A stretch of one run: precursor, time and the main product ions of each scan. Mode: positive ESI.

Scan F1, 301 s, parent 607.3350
136.0757:72
155.0810:46
183.1484:69
185.1641:101
213.0864:111
213.1589:123
217.1330:62
230.1127:1000
231.1155:117
245.1274:55
252.1338:52
337.2220:191
338.2256:40
365.2175:177
376.2232:40
399.2022:48
581.3456:40
594.3247:75

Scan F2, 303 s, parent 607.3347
136.0753:78
155.0813:49
183.1478:81
185.1642:116
213.0859:124
213.1587:117
217.1322:78
230.1122:1000
231.1159:109
245.1277:72
252.1337:59
337.2219:200
338.2268:42
365.2165:174
366.2193:45
376.2213:38
399.2020:56
594.3252:71

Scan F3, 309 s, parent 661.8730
211.1434:44
229.1541:223
230.1136:80
244.1292:52
245.1126:1000
246.1161:114
286.1738:60
298.1744:78
320.1592:78
342.1819:60
355.1617:49
383.2285:214
397.2423:130
455.2655:84
496.3127:187
497.3142:48
583.3239:192
584.3269:67

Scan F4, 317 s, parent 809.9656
200.1391:23
228.1316:22
263.1380:137
264.1422:20
360.1905:1000
361.1939:219
362.1967:31
459.2588:43
638.3500:40

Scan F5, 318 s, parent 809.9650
200.1394:30
228.1348:21
263.1381:146
264.1414:22
360.1909:1000
361.1945:221
362.1972:31
459.2605:45
638.3510:34

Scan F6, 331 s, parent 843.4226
169.1314:15
215.1386:33
216.1413:15
229.1542:23
230.1117:12
245.1118:27
272.1601:13
338.1354:12
409.2083:13
410.2087:11
437.2011:17
438.2057:17
551.2907:12
603.3469:63
604.3492:22
744.3551:61
745.3562:21
843.4229:1000

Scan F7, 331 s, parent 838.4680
155.0820:114
169.1321:357
197.1268:167
215.1378:1000
229.1529:139
245.1131:214
272.1599:382
338.1338:333
367.2320:143
385.2436:323
409.2066:387
437.2021:877
438.2039:245
550.2862:394
551.2883:113
581.3638:198
607.3116:289
608.3137:113

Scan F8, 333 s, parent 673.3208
130.0513:32
147.0752:156
183.1492:36
211.1439:28
217.1324:21
226.1177:23
227.1020:69
229.1530:86
230.1143:21
233.1291:20
244.1286:1000
245.1302:152
267.1336:232
268.1345:41
341.1805:21
670.4066:39

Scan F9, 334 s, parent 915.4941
133.0840:98
204.0858:94
217.1318:113
229.1532:572
244.1268:127
245.1137:540
261.1586:192
274.0909:189
286.1753:122
289.1541:271
344.1814:124
383.2278:1000
384.2294:152
386.2064:121
399.2050:118
455.2624:105
583.3239:258
627.3469:270

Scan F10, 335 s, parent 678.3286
167.0807:67
199.0707:197
212.1024:167
229.1540:1000
230.1580:122
242.1137:52
244.1285:170
245.1137:199
270.1073:101
314.1486:48
440.2486:228
441.2501:55
516.2067:69
534.2191:219
535.2208:69
583.2546:49
647.3016:133
648.3040:53

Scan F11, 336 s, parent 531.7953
162.0910:72
169.1329:77
183.1115:210
183.1483:125
195.1122:92
211.1420:91
215.1385:1000
216.1413:142
229.1527:819
230.1148:74
230.1582:105
244.1262:67
272.1587:133
275.1740:235
308.1961:151
344.1587:64
391.2326:73
409.2413:104

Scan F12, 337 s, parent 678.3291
130.0662:94
199.0702:179
211.1435:131
212.1026:186
229.1540:1000
230.1116:104
230.1589:93
244.1285:791
245.1147:763
246.1312:194
268.1360:122
270.1132:117
341.1794:141
342.1814:113
440.2504:174
534.2175:172
583.3197:107
647.3030:106

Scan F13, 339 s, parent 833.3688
136.0748:111
157.0965:34
185.0915:85
197.1274:48
225.1230:73
229.1543:126
260.1229:1000
261.1259:153
326.2073:48
340.1494:348
341.1537:56
344.1709:36
383.1916:195
411.1866:509
412.1893:98
423.1843:63
546.2544:44
574.2504:90

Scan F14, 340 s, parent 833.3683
136.0756:110
185.0908:82
197.1283:53
215.1381:57
225.1233:80
229.1536:170
244.1276:54
260.1227:1000
261.1258:134
326.2060:164
340.1487:334
341.1508:56
383.1921:168
411.1853:494
412.1917:92
423.1873:53
546.2576:61
574.2490:89

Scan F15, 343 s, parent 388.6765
136.0751:688
137.0780:52
159.0750:57
185.0909:109
187.0704:42
197.1277:898
198.1313:110
203.1019:1000
204.1059:87
207.1114:37
225.1227:413
226.1242:54
229.1169:34
300.1556:43
312.1549:42
340.1487:539
341.1519:88
383.1903:60

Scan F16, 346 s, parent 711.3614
212.1383:70
226.1168:87
229.1545:169
278.1481:73
296.1606:67
323.1703:171
331.1604:193
391.2338:73
419.2282:71
428.2127:1000
429.2155:224
575.2823:71
599.3195:119
617.3288:88
673.3358:163
674.3398:76
698.3865:149
699.3899:72

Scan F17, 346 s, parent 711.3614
212.1389:100
226.1181:93
229.1538:179
278.1494:81
296.1595:75
323.1703:217
331.1598:260
391.2333:78
419.2276:75
428.2130:1000
429.2160:234
526.2704:92
575.2816:76
599.3187:131
617.3273:99
673.3384:212
698.3868:168
699.3898:74

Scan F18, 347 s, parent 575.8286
183.1490:102
195.1120:107
197.1641:206
198.0861:353
199.1061:126
217.1355:128
225.1562:89
227.1018:188
229.1183:88
229.1534:1000
230.1132:99
230.1568:161
274.1551:89
317.1601:104
342.1791:141
344.1795:214
427.2719:79
455.2658:142

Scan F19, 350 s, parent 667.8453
120.0803:60
147.0753:80
209.0915:51
229.1531:109
244.1286:610
245.1293:139
278.1494:109
296.1588:68
341.1801:1000
342.1836:193
343.1834:49
391.2300:70
395.2294:51
419.2306:49
526.2682:102
599.3153:113
617.3311:80
645.3425:47

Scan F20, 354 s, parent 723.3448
146.0806:68
183.1491:56
212.1031:202
229.1537:1000
230.1572:105
280.2012:101
289.1018:147
360.1391:139
379.1964:115
439.2900:392
440.2490:332
440.2896:149
441.2566:74
516.2093:51
534.2200:179
535.2229:60
589.3362:75
647.3026:66

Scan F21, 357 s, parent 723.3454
183.1483:77
211.1434:67
212.1013:186
229.1540:1000
230.1584:115
244.1279:77
245.1115:68
280.2031:99
289.1023:165
360.1403:179
379.1973:116
439.2889:298
440.2500:323
440.2895:121
441.2526:83
534.2205:168
647.3093:68
720.3661:115

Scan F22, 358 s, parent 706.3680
155.0821:67
183.1495:74
229.1551:190
230.1134:1000
231.1174:94
245.1163:101
312.1536:99
337.2209:155
360.1931:64
365.2166:198
383.2263:229
384.2336:60
411.2227:365
412.2266:69
574.2883:89
594.3260:163
595.3323:64
609.3387:93

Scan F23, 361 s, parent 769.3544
183.1498:61
211.1446:31
213.1226:43
215.1359:34
229.1557:156
230.1125:63
244.1309:73
245.1106:47
263.1058:32
326.2049:33
344.1796:31
440.2528:34
509.2400:36
534.2178:40
626.2974:49
672.2993:131
673.3007:58
769.3549:1000

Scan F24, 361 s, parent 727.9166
147.0743:70
169.1328:149
197.1261:70
215.1385:80
227.1051:73
229.1542:257
230.1134:132
244.1276:1000
245.1303:148
325.1401:73
338.1340:102
344.1802:75
409.2059:113
437.1992:222
438.2107:68
440.2482:126
550.2855:127
607.3060:68

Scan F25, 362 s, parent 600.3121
116.0714:123
120.0794:77
180.0397:71
183.1493:482
184.1521:52
211.1429:369
217.1332:181
229.1551:162
245.1183:104
247.1175:1000
248.1214:135
263.1400:53
275.1135:380
276.1172:73
326.2068:80
340.1318:59
360.1917:74
372.1681:69

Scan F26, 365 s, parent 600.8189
136.0744:97
155.0809:118
183.1478:204
211.1434:257
217.1328:205
229.1541:750
230.1565:108
245.1290:208
247.1175:306
275.1147:263
286.1751:223
312.1540:165
326.2069:146
360.1906:172
383.2277:1000
384.2309:203
399.2031:109
411.2234:260

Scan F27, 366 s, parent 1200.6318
229.1535:99
245.1156:30
383.2281:1000
384.2316:194
399.2016:78
408.1887:42
411.2226:165
412.2235:33
574.2869:183
575.2913:52
627.3495:642
628.3521:254
629.3566:47
671.3396:31
790.4155:135
791.4160:70
818.4139:59
819.4178:32

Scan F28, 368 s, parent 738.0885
199.1066:147
226.1541:482
227.1018:369
227.1571:84
229.1187:119
229.1544:260
244.1287:139
245.1153:145
254.1493:397
342.1800:217
344.1807:1000
345.1824:198
391.2288:94
455.2649:185
472.2882:105
583.3229:488
584.3256:185
638.3526:182

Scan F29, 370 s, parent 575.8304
120.0814:106
133.0844:105
197.1657:273
199.1072:279
211.1417:146
215.1383:1000
216.1432:104
222.1223:288
225.1605:125
227.1026:337
229.1204:162
229.1555:223
268.2010:172
296.1960:128
326.2056:505
342.1770:235
344.1798:392
455.2639:180

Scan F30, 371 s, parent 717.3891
169.1332:105
197.1285:50
229.1533:68
245.1120:1000
246.1156:117
310.1388:131
342.1810:109
381.2126:190
409.2070:434
410.2097:92
455.2628:105
480.2793:127
508.2750:431
509.2784:128
583.3229:428
584.3266:176
607.3437:148
682.3920:62

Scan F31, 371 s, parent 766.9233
169.1330:189
199.1059:151
213.1240:135
227.1031:258
229.1541:247
244.1291:284
245.1144:210
344.1812:1000
345.1810:143
381.2126:245
409.2067:718
410.2105:186
480.2814:185
508.2754:875
509.2803:268
583.3210:658
584.3240:180
607.3447:300

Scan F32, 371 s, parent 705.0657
197.1270:50
226.1545:309
229.1547:114
244.1289:304
245.1128:1000
246.1173:137
254.1490:156
308.1955:81
340.1498:60
342.1789:188
397.2444:52
411.1863:118
440.2488:59
455.2637:142
472.2916:67
583.3224:274
584.3246:105
638.3487:99

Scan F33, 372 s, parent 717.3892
169.1330:120
229.1549:79
245.1126:1000
246.1156:121
296.1966:55
310.1388:106
342.1811:90
381.2125:188
409.2074:433
410.2114:103
455.2648:130
480.2830:109
508.2762:448
509.2803:129
583.3240:454
584.3269:160
607.3436:141
682.3925:61

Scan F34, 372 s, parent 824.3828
212.1023:187
217.0802:65
229.1541:1000
230.1582:137
244.1281:59
288.1191:137
376.1472:101
440.2492:653
441.2533:147
473.1662:214
491.1764:581
492.1791:180
534.2186:252
535.2254:71
562.2175:345
563.2184:134
647.3065:150
648.3038:58

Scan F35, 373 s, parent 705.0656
226.1544:228
229.1530:156
230.1135:64
244.1291:154
245.1131:1000
246.1152:123
254.1483:187
342.1816:96
409.2460:47
411.1874:58
427.2674:49
440.2490:51
455.2629:124
472.2872:54
486.2740:47
583.3243:251
584.3212:111
638.3498:108

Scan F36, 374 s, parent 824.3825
212.1017:216
217.0832:105
229.1537:1000
230.1567:167
244.1268:74
288.1180:133
343.1991:75
376.1498:150
440.2486:570
441.2521:109
473.1657:152
491.1760:603
492.1779:197
534.2213:235
562.2125:338
563.2185:91
647.3013:173
648.3020:71

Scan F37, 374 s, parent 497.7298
116.0702:1000
120.0814:161
136.0748:571
147.0741:150
185.0557:140
229.1562:145
231.0611:125
233.1266:382
244.0923:366
248.0858:313
251.0843:132
261.1216:168
269.0970:200
331.1250:152
341.1055:118
359.1185:494
391.1555:148
478.1928:175

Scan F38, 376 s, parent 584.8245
183.1481:159
195.1129:80
211.1418:98
213.0869:174
217.1305:92
230.1129:894
231.1186:138
263.1376:338
303.2042:265
331.2009:312
332.2030:82
337.2243:192
360.1899:1000
361.1957:179
365.2158:104
368.1935:82
399.2014:130
575.3214:103

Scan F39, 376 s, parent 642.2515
130.0486:102
147.0751:145
167.0807:1000
183.1498:114
185.0570:120
195.0759:977
196.0787:143
201.1252:103
211.1423:80
229.1525:278
230.1134:113
244.0946:84
244.1292:81
245.0755:110
262.1018:198
353.1614:206
381.1551:113
382.1612:104

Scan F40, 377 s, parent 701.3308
197.1293:70
212.1004:152
217.1139:79
226.1527:157
229.1540:1000
230.1125:124
230.1583:124
244.1268:158
245.0741:85
245.1117:256
288.1188:71
316.1125:253
360.1876:79
440.2500:268
473.2687:77
516.2021:96
534.2203:155
583.3209:102

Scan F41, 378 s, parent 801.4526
197.1282:32
213.1228:49
229.1557:108
244.1237:52
245.1107:53
263.1373:141
264.1357:36
326.1691:35
344.1770:52
360.1911:1000
361.1931:208
409.2401:41
413.1919:40
452.1808:41
537.3032:51
638.3480:98
639.3566:34
799.5087:118

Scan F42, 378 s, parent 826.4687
140.1437:74
183.1520:77
211.1407:86
211.1805:142
217.1289:131
227.1028:233
229.1543:371
230.1117:169
239.1737:544
240.1795:101
244.1268:184
245.1244:223
336.2284:217
344.1803:1000
345.1844:121
452.1823:110
483.3004:213
588.3030:331

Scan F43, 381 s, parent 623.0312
183.1486:76
229.1555:86
247.1097:56
289.9395:65
331.9528:156
373.9623:59
393.9704:140
411.9792:53
413.9771:177
415.9724:118
455.9875:154
457.9796:57
475.9939:202
477.9886:370
540.0057:889
541.0113:119
558.0190:288
623.0329:1000

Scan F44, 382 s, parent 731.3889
169.1348:141
212.1021:97
227.1001:106
229.1536:241
244.1273:147
245.1120:1000
246.1137:94
263.1370:111
338.1300:79
342.1748:85
344.1787:198
409.2060:177
437.2026:309
455.2621:87
536.2719:282
537.2733:107
583.3238:318
584.3315:129

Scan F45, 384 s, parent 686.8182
167.0808:88
211.1410:85
212.1017:221
215.1372:153
229.1537:1000
230.1104:86
230.1574:122
244.1296:129
245.1132:427
353.2278:250
354.2355:100
360.1935:102
440.2475:282
453.1580:94
455.2601:77
516.2106:80
534.2207:150
583.3226:169

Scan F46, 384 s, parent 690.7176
183.1127:60
212.1066:63
215.1372:78
227.0629:81
229.1543:390
230.1560:62
244.1285:70
245.1127:1000
246.1150:116
308.1967:54
342.1816:100
406.1919:166
427.2661:66
440.2514:78
455.2637:83
583.3223:260
584.3309:94
638.3517:85

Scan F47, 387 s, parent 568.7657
141.1025:133
155.0790:116
169.0979:146
186.1233:1000
201.1228:471
214.1173:195
229.1537:84
244.1302:92
266.1495:123
284.1227:682
312.1534:312
330.1648:111
369.2101:271
397.2058:351
428.1400:90
429.2363:153
468.2751:84
496.2747:141

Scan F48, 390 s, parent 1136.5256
229.1519:95
284.1227:133
397.2066:343
496.2748:335
497.2743:94
610.3154:227
625.3199:128
709.3884:299
710.3864:91
825.4370:659
826.4377:278
838.4366:114
923.4117:1000
924.4148:519
925.4233:163
1038.5482:272
1039.5542:123
1136.5270:944

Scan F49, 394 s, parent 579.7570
127.0852:72
141.1016:137
155.0822:52
169.0960:172
177.1118:68
186.1234:1000
187.1270:90
201.1226:142
214.1183:238
229.1536:200
239.1353:81
284.1235:135
312.1554:94
330.1595:53
369.2142:75
397.2064:121
398.2123:53
496.2811:59

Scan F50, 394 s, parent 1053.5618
229.1552:75
244.1284:137
245.1117:292
314.1859:141
324.1882:126
342.1795:143
355.1613:93
373.1715:133
455.2633:186
456.2688:108
568.3109:143
583.3231:1000
584.3260:406
681.3978:122
682.3995:91
809.4572:76
827.4298:331
828.4333:199

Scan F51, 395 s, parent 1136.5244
284.1221:198
397.2065:347
496.2743:224
610.3172:196
611.3219:82
625.3177:114
640.2931:75
709.3868:205
710.3923:92
825.4348:510
826.4374:226
838.4292:92
923.4114:915
924.4180:403
925.4169:107
1038.5458:211
1039.5522:134
1136.5243:1000

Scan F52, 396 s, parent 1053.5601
229.1529:212
230.1104:149
244.1305:120
245.1157:586
274.0912:134
314.1814:153
326.2048:154
342.1830:228
344.1815:114
373.1738:169
455.2639:365
568.3179:137
583.3221:1000
584.3232:360
585.3252:115
681.3970:150
827.4319:406
828.4352:195

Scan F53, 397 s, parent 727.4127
133.0842:34
177.1109:41
183.1479:140
194.0525:48
211.1423:117
229.1528:1000
230.1560:146
239.1752:35
244.1331:48
245.1130:119
261.1329:906
262.1374:149
289.1275:822
290.1294:136
386.1808:179
387.1826:44
439.2923:114
499.2675:58

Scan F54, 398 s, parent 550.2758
133.0613:102
133.0852:131
155.0807:230
183.1480:304
213.0873:178
229.1545:354
230.1122:1000
231.1154:109
240.1697:87
241.0834:113
244.0905:118
252.1328:170
337.2232:419
338.2229:102
359.1583:243
360.1641:76
365.2156:206
369.1399:97

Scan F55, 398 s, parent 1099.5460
183.1475:66
229.1523:52
230.1127:204
252.1337:47
337.2222:397
338.2236:58
359.1586:167
365.2173:748
366.2187:179
440.2476:67
506.2282:74
594.3219:1000
595.3262:344
596.3308:42
612.2243:54
869.3334:44
870.4430:77
871.4435:49

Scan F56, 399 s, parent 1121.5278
229.1537:73
230.1092:101
245.1134:92
326.2020:58
337.2224:170
338.2271:87
344.1790:133
365.2162:255
366.2185:103
583.3220:130
594.3232:451
595.3266:241
596.3223:72
923.4156:63
926.4935:62
1105.5083:95
1119.4716:83
1121.5298:1000

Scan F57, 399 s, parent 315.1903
97.0283:82
116.0716:100
135.0295:87
152.0556:1000
153.0426:164
154.1580:467
155.1582:64
156.1028:248
160.0517:73
178.0609:223
179.0679:62
185.0719:190
200.1632:762
201.1642:225
206.0550:276
213.0670:62
273.1318:434
274.1393:119

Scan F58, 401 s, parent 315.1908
116.0679:48
135.0287:150
152.0560:1000
153.0409:255
154.1579:329
156.0994:70
170.0572:65
178.0609:172
185.0679:56
198.0952:55
200.1638:653
201.1652:107
206.0531:294
209.1130:48
231.1263:53
273.1341:191
274.1358:54
301.1290:52

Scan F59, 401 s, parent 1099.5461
229.1563:659
230.1080:398
244.1258:332
245.1144:281
337.2220:540
344.1804:322
357.2126:235
365.2171:1000
369.1357:237
372.1469:257
501.1938:326
583.3204:224
594.3249:792
595.3269:403
612.2278:559
629.2526:255
741.2699:472
869.3275:487

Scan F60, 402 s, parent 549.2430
129.0659:68
133.0847:142
183.1468:131
195.0762:77
198.0884:77
213.0834:140
229.1542:1000
230.1129:127
230.1551:109
240.0954:95
241.0790:137
244.0933:182
244.1265:97
258.1035:123
303.0896:84
369.1400:175
373.1423:86
501.1914:114

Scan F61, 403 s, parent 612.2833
130.0663:211
133.0862:475
169.0930:165
177.1128:369
186.1222:1000
214.1172:344
227.1028:175
229.1531:363
230.1118:253
244.1263:306
263.1374:241
266.1526:183
280.1450:193
284.1230:722
288.1587:282
397.2116:262
496.2789:309
610.3165:161

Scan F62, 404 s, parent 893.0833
167.0348:88
186.0766:132
204.0848:291
229.1543:178
230.1119:684
231.1137:88
244.1291:158
256.0816:138
274.0914:1000
275.0947:135
292.1031:436
344.1790:167
360.1893:88
365.2185:104
383.2271:185
384.2308:85
594.3283:92
595.3245:92

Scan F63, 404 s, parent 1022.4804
197.1299:129
244.1291:137
245.1159:322
284.1215:111
344.1747:125
383.1943:248
397.2077:237
468.2774:206
496.2777:625
567.3450:107
583.3212:162
595.3443:376
625.3207:138
724.3928:188
924.5004:402
925.5009:251
926.5124:117
1022.4851:1000

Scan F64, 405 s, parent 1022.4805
197.1279:109
245.1115:245
284.1229:155
344.1804:146
383.1922:253
397.2086:286
468.2774:175
496.2708:509
497.2798:151
583.3235:100
595.3420:221
596.3494:152
724.3901:130
825.4301:120
827.4343:161
924.5026:518
925.5069:212
1022.4815:1000

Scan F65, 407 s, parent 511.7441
133.0864:220
155.0796:340
197.1292:228
201.1224:455
215.1373:314
229.1522:217
281.1455:253
283.1310:337
284.1253:1000
285.1260:206
300.1559:331
312.1558:568
330.1664:257
369.2118:363
383.1874:244
397.2071:604
468.2799:208
496.2779:372

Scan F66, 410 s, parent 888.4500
155.0806:89
183.1484:35
227.1001:36
229.1540:627
230.1141:76
230.1582:73
274.0896:72
286.1741:207
287.1774:43
292.1008:35
337.2233:49
344.1834:62
359.1593:285
360.1620:57
383.2280:1000
384.2289:233
385.2326:36
506.2285:47

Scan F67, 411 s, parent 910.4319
212.1015:20
229.1527:108
230.1101:29
230.1594:43
244.1306:65
245.1153:39
261.1331:21
286.1759:20
344.1894:22
359.1621:25
383.2261:99
384.2303:67
428.2112:40
473.2745:20
649.3267:25
797.3452:94
798.3514:47
910.4332:1000

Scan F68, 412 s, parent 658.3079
129.0911:29
133.0861:68
148.0588:34
177.1128:66
183.1479:57
211.1427:40
215.1345:36
217.1318:30
227.1003:41
229.1533:53
244.1279:38
245.1127:1000
246.1164:98
247.1226:43
267.1331:265
268.1395:35
303.1788:107
331.1744:55

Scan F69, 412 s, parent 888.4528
155.0819:115
226.1218:84
227.1060:139
229.1170:80
229.1546:535
230.1111:247
230.1572:146
244.1285:196
274.0916:480
286.1746:198
292.1019:165
344.1786:283
359.1583:227
383.2286:1000
384.2310:165
653.3641:92
885.4742:135
886.4686:156

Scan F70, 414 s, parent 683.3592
133.0613:38
133.0859:31
213.0859:117
229.1525:29
230.1124:1000
231.1149:123
244.1258:29
245.1168:25
327.1890:44
329.1813:37
355.1824:127

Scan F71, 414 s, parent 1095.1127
227.1047:68
229.1542:111
230.1088:67
244.1283:269
245.1137:1000
246.1174:140
274.0896:69
344.1841:150
373.1670:152
383.2404:68
409.2393:82
583.3292:426
584.3253:119
629.1437:70
673.3510:253
674.3622:154
827.4293:327
828.4283:259

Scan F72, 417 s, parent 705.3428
133.0853:111
183.1482:83
211.1415:156
229.1551:117
230.1107:146
244.1275:79
326.2015:62
351.1410:130
375.2312:139
379.1377:64
447.2227:78
464.2463:148
591.3003:183
616.3315:251
617.3295:80
688.3143:347
689.3196:158
705.3421:1000

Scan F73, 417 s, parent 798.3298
133.0849:40
215.1361:45
229.1550:101
230.1105:36
244.1284:52
372.1588:66
388.1501:35
397.1780:35
411.1739:35
459.1856:572
460.1857:132
461.1891:49
485.1590:33
528.2127:52
556.2021:43
574.2100:190
575.2110:38
798.3268:1000

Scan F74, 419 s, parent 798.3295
203.1018:30
229.1525:39
230.1132:30
244.1265:26
245.1102:28
362.1331:32
372.1493:35
441.1778:48
459.1825:585
460.1866:149
528.1998:34
556.2007:34
574.2136:131
575.2226:24
596.2308:26
711.2936:49
780.3271:27
798.3280:1000

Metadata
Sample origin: Staphylococcus aureus
Mass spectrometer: maXis
Run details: strain: JE2; treatment: monoculture; medium: BHI liquid medium; material: culture supernatant XAD16 extract; setting: anaerobic culture; method: C18 reversed phase, ESI positive, maXis Q-TOF
Dataset: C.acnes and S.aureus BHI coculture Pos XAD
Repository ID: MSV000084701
